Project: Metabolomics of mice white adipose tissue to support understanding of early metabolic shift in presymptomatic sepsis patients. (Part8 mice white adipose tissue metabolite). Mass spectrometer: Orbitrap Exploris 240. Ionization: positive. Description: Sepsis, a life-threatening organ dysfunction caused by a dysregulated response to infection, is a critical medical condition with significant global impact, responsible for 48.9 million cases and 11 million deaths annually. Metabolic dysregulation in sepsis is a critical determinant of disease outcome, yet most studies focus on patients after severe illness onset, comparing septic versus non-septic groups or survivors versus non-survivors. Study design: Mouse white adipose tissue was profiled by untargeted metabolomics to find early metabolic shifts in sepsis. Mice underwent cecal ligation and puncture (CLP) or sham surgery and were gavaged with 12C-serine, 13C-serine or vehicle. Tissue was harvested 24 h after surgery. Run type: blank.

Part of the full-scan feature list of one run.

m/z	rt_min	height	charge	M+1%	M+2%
228.232	9.05	1.2e5	-	-	-
168.920	9.05	1.2e5	-	-	-
355.215	9.07	3.6e5	-	-	-
183.174	9.07	2.1e5	-	-	-
316.321	9.07	1.8e5	-	-	-
399.179	9.07	1.8e5	-	-	-
286.246	9.07	1.4e5	-	-	-
368.425	9.07	1.3e5	-	-	-
299.258	9.07	1.1e5	-	-	-
406.297	9.08	3.8e5	-	-	-
415.248	9.08	3.0e5	-	-	-
396.240	9.08	1.8e5	-	-	-
222.112	9.08	1.7e5	-	-	-
422.348	9.08	1.7e5	-	-	-
131.070	9.08	1.6e5	-	-	-
298.877	9.08	1.5e5	-	-	-
886.163	9.08	1.4e5	-	-	-
146.974	9.08	1.3e5	-	-	-
239.201	9.08	1.2e5	-	-	-
128.107	9.08	1.2e5	-	-	-
117.091	9.08	1.1e5	-	-	-
86.060	9.08	9.9e4	-	-	-
375.255	9.09	3.8e5	-	-	-
727.478	9.09	2.8e5	-	-	-
411.253	9.09	1.9e5	-	-	-
488.158	9.09	1.4e5	-	-	-
183.078	9.09	1.3e5	-	-	-
92.811	9.09	1.2e5	-	-	-
209.190	9.09	1.2e5	-	-	-
332.860	9.09	1.1e5	-	-	-
313.330	9.09	1.1e5	-	-	-
225.132	9.09	1.0e5	-	-	-
394.316	9.10	1.5e5	-	-	-
410.292	9.10	1.3e5	-	-	-
98.096	9.10	1.3e5	-	-	-
141.091	9.10	1.1e5	-	-	-
221.117	9.10	8.7e4	-	-	-
146.081	9.11	1.2e5	-	-	-
299.062	9.12	2.4e5	-	-	-
592.129	9.12	2.1e5	-	-	-
248.900	9.12	1.1e5	-	-	-
322.952	9.13	1.2e5	-	-	-
300.202	9.13	1.1e5	-	-	-
297.242	9.13	9.8e4	-	-	-
115.075	9.13	9.2e4	-	-	-
345.309	9.14	1.6e5	-	-	-
250.178	9.14	1.2e5	-	-	-
378.813	9.14	1.1e5	-	-	-
181.122	9.14	1.1e5	-	-	-
228.232	9.14	1.1e5	-	-	-
288.922	9.14	1.0e5	-	-	-
293.209	9.14	9.2e4	-	-	-
125.096	9.14	9.1e4	-	-	-
747.507	9.16	1.7e5	-	-	-
217.068	9.16	1.0e5	-	-	-
616.463	9.17	1.6e5	-	-	-
295.226	9.17	1.1e5	-	-	-
467.205	9.19	3.0e5	-	-	-
445.224	9.19	2.2e5	-	-	-
458.181	9.19	1.5e5	-	-	-
128.071	9.19	1.3e5	-	-	-
269.210	9.19	1.2e5	-	-	-
150.027	9.19	1.2e5	-	-	-
521.328	9.19	1.1e5	-	-	-
326.378	9.20	4.0e5	-	-	-
255.232	9.20	3.8e5	-	-	-
709.135	9.20	3.3e5	-	-	-
746.720	9.20	3.3e5	-	-	-
834.097	9.20	2.5e5	-	-	-
387.274	9.20	2.4e5	-	-	-
350.327	9.20	1.7e5	-	-	-
213.185	9.20	1.6e5	-	-	-
572.437	9.20	1.5e5	-	-	-
413.266	9.20	1.1e5	-	-	-
428.270	9.20	1.1e5	-	-	-
484.384	9.21	2.2e5	-	-	-
422.311	9.21	2.0e5	-	-	-
528.411	9.21	1.8e5	-	-	-
226.141	9.21	1.1e5	-	-	-
834.273	9.22	4.1e5	-	-	-
396.332	9.22	3.9e5	-	-	-
709.333	9.22	3.9e5	-	-	-
746.405	9.22	3.2e5	-	-	-
834.038	9.22	2.4e5	-	-	-
237.221	9.22	1.4e5	-	-	-
834.392	9.24	3.2e5	-	-	-
746.299	9.24	3.1e5	-	-	-
834.156	9.24	2.9e5	-	-	-
709.434	9.24	2.7e5	-	-	-
834.509	9.24	2.5e5	-	-	-
675.558	9.24	2.4e5	-	-	-
300.290	9.24	2.0e5	-	-	-
267.195	9.24	1.1e5	-	-	-
834.333	9.25	3.3e5	-	-	-
886.413	9.25	3.1e5	-	-	-
637.468	9.25	2.9e5	2	66	-
415.210	9.25	2.8e5	-	-	-
886.289	9.25	2.6e5	-	-	-
337.216	9.25	2.0e5	-	-	-
834.566	9.25	1.9e5	-	-	-
214.216	9.25	1.6e5	-	-	-
747.824	9.25	1.6e5	-	-	-
226.217	9.25	1.3e5	-	-	-
574.449	9.26	4.4e5	-	-	-
95.085	9.26	4.4e5	-	-	-
787.815	9.26	4.3e5	3	149	-
306.264	9.26	4.3e5	-	-	-
709.185	9.26	4.3e5	-	-	-
109.101	9.26	4.2e5	-	-	-
301.218	9.26	4.1e5	-	-	-
323.200	9.26	3.6e5	-	-	-
372.347	9.26	2.9e5	-	-	-
709.485	9.26	2.2e5	-	-	-
787.701	9.26	1.8e5	-	-	-
787.925	9.27	4.1e5	-	-	-
886.539	9.27	3.8e5	-	-	-
201.185	9.27	3.6e5	-	-	-
787.760	9.27	2.9e5	2	78	-
945.311	9.27	2.7e5	-	-	-
709.085	9.27	2.5e5	2	72	-
709.534	9.27	2.4e5	-	-	-
830.094	9.27	2.4e5	-	-	-
215.201	9.27	2.0e5	-	-	-
747.668	9.27	1.9e5	-	-	-
749.348	9.27	1.9e5	-	-	-
645.466	9.27	1.6e5	-	-	-
503.205	9.28	4.2e5	-	-	-
233.190	9.28	3.6e5	-	-	-
788.203	9.28	3.5e5	-	-	-
310.238	9.28	3.3e5	-	-	-
886.477	9.28	2.0e5	-	-	-
394.352	9.28	2.0e5	-	-	-
746.773	9.30	2.8e5	-	-	-
790.978	9.30	1.7e5	-	-	-
488.158	9.30	1.5e5	-	-	-
257.247	9.30	1.2e5	-	-	-
675.747	9.32	1.4e5	-	-	-
275.258	9.32	8.9e4	-	-	-
213.185	9.32	8.4e4	-	-	-
513.322	9.34	9.9e4	-	-	-
392.288	9.34	9.0e4	-	-	-
531.258	9.35	4.4e5	1	26	-
407.337	9.35	1.7e5	-	-	-
214.217	9.35	1.4e5	-	-	-
438.379	9.35	1.1e5	-	-	-
785.484	9.36	1.2e5	-	-	-
388.278	9.37	1.4e5	-	-	-
96.044	9.37	1.1e5	-	-	-
378.813	9.38	1.1e5	-	-	-
253.216	9.39	2.4e5	-	-	-
623.453	9.39	1.3e5	2	100	-
355.285	9.39	1.2e5	-	-	-
97.065	9.39	1.0e5	-	-	-
200.173	9.39	9.1e4	-	-	-
244.191	9.39	8.8e4	-	-	-
395.277	9.39	8.3e4	-	-	-
235.206	9.39	7.9e4	-	-	-
537.536	9.39	7.5e4	-	-	-
293.209	9.41	1.2e5	-	-	-
329.280	9.41	1.2e5	-	-	-
290.926	9.41	8.6e4	-	-	-
281.912	9.41	8.3e4	-	-	-
615.455	9.42	2.3e5	-	-	-
473.345	9.42	2.3e5	-	-	-
413.251	9.42	2.0e5	-	-	-
741.458	9.42	1.7e5	2	129	-
390.358	9.42	1.5e5	-	-	-
763.472	9.42	1.2e5	-	-	-
198.185	9.42	1.0e5	-	-	-
564.359	9.42	9.9e4	-	-	-
291.195	9.42	8.3e4	-	-	-
86.060	9.42	8.2e4	-	-	-
294.920	9.42	6.6e4	-	-	-
271.190	9.43	4.4e5	-	-	-
293.172	9.43	2.4e5	-	-	-
288.217	9.43	2.1e5	-	-	-
443.240	9.43	1.4e5	-	-	-
373.259	9.43	1.2e5	-	-	-
719.445	9.44	2.6e5	2	90	-
344.226	9.45	3.5e5	-	-	-
393.309	9.45	2.3e5	-	-	-
364.227	9.45	2.0e5	-	-	-
349.181	9.45	1.4e5	-	-	-
385.638	9.45	1.3e5	-	-	-
402.339	9.45	9.9e4	-	-	-
97.101	9.45	8.7e4	-	-	-
654.332	9.45	8.6e4	-	-	-
327.078	9.45	8.5e4	-	-	-
267.268	9.46	1.5e5	-	-	-
661.312	9.46	9.4e4	-	-	-
246.862	9.46	8.4e4	-	-	-
109.065	9.46	7.6e4	-	-	-
103.050	9.46	7.5e4	-	-	-
297.279	9.47	7.1e4	-	-	-
467.875	9.48	8.5e4	-	-	-
137.096	9.49	9.1e4	-	-	-
70.065	9.49	8.2e4	-	-	-
98.079	9.49	8.1e4	-	-	-
601.440	9.50	1.7e5	-	-	-
704.515	9.50	1.3e5	-	-	-
158.097	9.50	9.0e4	-	-	-
660.489	9.51	1.9e5	-	-	-
280.225	9.53	2.3e5	-	-	-
72.044	9.53	9.7e4	-	-	-
237.221	9.53	8.1e4	-	-	-
548.452	9.53	7.6e4	-	-	-
361.222	9.54	2.3e5	-	-	-
572.437	9.54	2.2e5	-	-	-
89.085	9.54	8.0e4	-	-	-
269.209	9.55	2.7e5	-	-	-
528.411	9.55	2.4e5	-	-	-
615.957	9.55	2.3e5	2	113	-
264.253	9.55	2.2e5	-	-	-
434.276	9.55	1.5e5	-	-	-
491.308	9.55	1.2e5	-	-	-
143.070	9.55	1.0e5	-	-	-
150.027	9.55	9.4e4	-	-	-
85.101	9.55	9.1e4	-	-	-
484.384	9.56	2.4e5	-	-	-
134.959	9.56	7.7e4	-	-	-
408.253	9.57	1.7e5	-	-	-
601.941	9.57	1.4e5	-	-	-
129.052	9.57	9.1e4	-	-	-
84.044	9.57	8.0e4	-	-	-
308.279	9.58	3.7e5	-	-	-
335.279	9.58	2.9e5	-	-	-
440.358	9.58	2.9e5	-	-	-
396.332	9.58	2.6e5	-	-	-
352.306	9.58	2.4e5	-	-	-
279.232	9.58	1.4e5	-	-	-
115.038	9.58	1.3e5	-	-	-
144.066	9.58	9.2e4	-	-	-
136.062	9.58	7.9e4	-	-	-
433.776	9.59	2.4e5	-	-	-
593.442	9.60	2.6e5	1	31	-
468.788	9.60	1.3e5	2	65	-
280.263	9.60	1.2e5	-	-	-
235.206	9.60	1.0e5	-	-	-
535.335	9.60	9.2e4	-	-	-
197.154	9.60	7.7e4	-	-	-
341.172	9.61	2.4e5	-	-	-
298.274	9.61	1.8e5	-	-	-
513.322	9.61	1.1e5	-	-	-
503.822	9.61	1.1e5	-	-	-
149.961	9.61	9.8e4	-	-	-
293.209	9.61	9.6e4	-	-	-
644.494	9.62	2.4e5	-	-	-
579.426	9.62	1.4e5	2	87	-
433.274	9.64	3.9e5	-	-	-
241.216	9.64	2.2e5	-	-	-
290.926	9.64	9.3e4	-	-	-
768.478	9.65	2.2e5	-	-	-
320.243	9.65	2.1e5	-	-	-
452.280	9.65	1.9e5	-	-	-
298.347	9.65	1.1e5	-	-	-
200.128	9.65	8.3e4	-	-	-
387.274	9.66	2.3e5	-	-	-
541.336	9.66	1.2e5	-	-	-
366.777	9.67	1.6e5	-	-	-
694.496	9.67	1.5e5	-	-	-
121.101	9.67	1.2e5	-	-	-
223.169	9.67	8.9e4	-	-	-
397.304	9.68	4.2e5	2	46	-
325.178	9.68	2.4e5	-	-	-
139.112	9.68	2.3e5	-	-	-
227.164	9.68	2.0e5	-	-	-
199.133	9.68	1.9e5	-	-	-
593.944	9.68	1.7e5	-	-	-
332.279	9.68	1.5e5	-	-	-
496.306	9.69	2.3e5	-	-	-
301.216	9.69	1.5e5	-	-	-
319.267	9.69	9.8e4	-	-	-
601.374	9.69	7.7e4	-	-	-
585.361	9.70	2.0e5	-	-	-
441.330	9.70	1.8e5	2	56	-
557.414	9.70	1.6e5	-	-	-
237.221	9.71	7.6e4	-	-	-
97.101	9.71	7.2e4	-	-	-
177.112	9.72	1.8e5	-	-	-
482.405	9.72	1.0e5	-	-	-
179.107	9.72	9.5e4	-	-	-
497.309	9.72	9.1e4	-	-	-
281.912	9.72	8.8e4	-	-	-
308.279	9.72	8.5e4	-	-	-
103.075	9.72	8.5e4	-	-	-
67.054	9.72	6.8e4	-	-	-
310.208	9.73	3.1e5	-	-	-
71.049	9.73	1.7e5	-	-	-
70.073	9.73	1.1e5	-	-	-
540.332	9.74	3.8e5	-	-	-
372.347	9.74	3.7e5	-	-	-
394.329	9.74	1.9e5	-	-	-
158.096	9.74	1.0e5	-	-	-
449.317	9.76	2.2e5	-	-	-
115.039	9.76	1.5e5	-	-	-
653.407	9.76	9.2e4	-	-	-
70.065	9.76	8.6e4	-	-	-
113.096	9.77	8.2e4	-	-	-
415.211	9.77	6.7e4	-	-	-
253.180	9.78	8.4e4	-	-	-
469.296	9.78	6.9e4	-	-	-
526.432	9.78	6.5e4	-	-	-
229.143	9.78	6.0e4	-	-	-
343.296	9.79	2.3e5	-	-	-
290.926	9.79	9.8e4	-	-	-
183.138	9.79	8.9e4	-	-	-
131.070	9.79	6.8e4	-	-	-
479.371	9.79	6.3e4	-	-	-
267.194	9.80	1.5e5	-	-	-
535.902	9.80	8.8e4	-	-	-
291.195	9.80	7.8e4	-	-	-
285.298	9.80	7.8e4	-	-	-
659.481	9.80	6.1e4	-	-	-
406.121	9.81	2.1e5	-	-	-
244.227	9.81	1.0e5	-	-	-
99.044	9.81	9.1e4	-	-	-
213.160	9.81	7.9e4	-	-	-
135.117	9.81	7.3e4	-	-	-
315.134	9.81	6.9e4	-	-	-
227.201	9.82	2.9e5	-	-	-
209.190	9.82	1.8e5	-	-	-
103.050	9.82	7.2e4	-	-	-
87.077	9.83	3.7e5	-	-	-
571.429	9.83	2.2e5	2	73	-
198.185	9.83	8.8e4	-	-	-
193.122	9.83	8.6e4	-	-	-
88.039	9.83	7.9e4	-	-	-
518.812	9.83	7.1e4	-	-	-
380.337	9.83	6.9e4	-	-	-
135.102	9.83	6.5e4	-	-	-
133.960	9.83	5.1e4	-	-	-
535.400	9.84	1.4e5	-	-	-
339.214	9.84	1.0e5	-	-	-
85.101	9.84	7.0e4	-	-	-
282.204	9.84	6.1e4	-	-	-
383.141	9.85	1.8e5	-	-	-
694.496	9.85	1.3e5	-	-	-
299.222	9.85	1.2e5	-	-	-
240.232	9.85	1.1e5	-	-	-
631.393	9.85	9.0e4	-	-	-
215.126	9.85	8.5e4	-	-	-
551.345	9.85	6.7e4	-	-	-
158.962	9.85	5.4e4	-	-	-
214.217	9.86	2.2e5	-	-	-
129.055	9.86	1.1e5	-	-	-
213.185	9.86	6.6e4	-	-	-
253.143	9.86	6.2e4	-	-	-
168.102	9.86	5.4e4	-	-	-
301.238	9.88	1.6e5	-	-	-
579.362	9.88	8.6e4	-	-	-
199.126	9.88	8.2e4	-	-	-
127.075	9.88	7.7e4	-	-	-
315.253	9.88	7.4e4	-	-	-
587.868	9.88	7.2e4	-	-	-
507.793	9.88	6.4e4	-	-	-
154.123	9.88	6.3e4	-	-	-
394.352	9.88	6.0e4	-	-	-
284.267	9.88	5.8e4	-	-	-
189.112	9.89	1.2e5	-	-	-
99.080	9.89	8.4e4	-	-	-
89.085	9.89	7.5e4	-	-	-
257.247	9.89	6.6e4	-	-	-
114.055	9.89	6.6e4	-	-	-
134.959	9.90	9.0e4	-	-	-
277.180	9.90	8.8e4	-	-	-
491.309	9.90	8.7e4	-	-	-
326.147	9.90	7.0e4	-	-	-
361.222	9.90	6.8e4	-	-	-
289.274	9.90	5.8e4	-	-	-
311.219	9.91	1.4e5	-	-	-
296.899	9.91	8.0e4	-	-	-
535.335	9.91	7.8e4	-	-	-
233.190	9.91	6.7e4	-	-	-
289.237	9.92	1.5e5	-	-	-
548.452	9.92	8.1e4	-	-	-
88.022	9.92	6.5e4	-	-	-
513.388	9.93	1.1e5	-	-	-
350.290	9.93	9.9e4	-	-	-
659.481	9.93	6.5e4	-	-	-
230.183	9.93	6.1e4	-	-	-
113.096	9.93	5.8e4	-	-	-
127.112	9.94	1.2e5	-	-	-
615.455	9.94	9.0e4	-	-	-
143.070	9.94	8.2e4	-	-	-
295.225	9.94	7.5e4	-	-	-
293.209	9.94	6.1e4	-	-	-
285.242	9.95	3.1e5	-	-	-
329.211	9.95	1.8e5	-	-	-
276.290	9.95	1.6e5	-	-	-
243.195	9.95	1.6e5	-	-	-
356.353	9.95	1.4e5	-	-	-
614.448	9.95	1.3e5	-	-	-
333.264	9.95	9.8e4	-	-	-
249.206	9.95	8.2e4	-	-	-
572.433	9.95	6.2e4	-	-	-
144.102	9.96	6.1e4	-	-	-
67.054	9.96	5.8e4	-	-	-
526.395	9.97	1.3e5	-	-	-
570.421	9.97	1.3e5	-	-	-
136.062	9.97	7.9e4	-	-	-
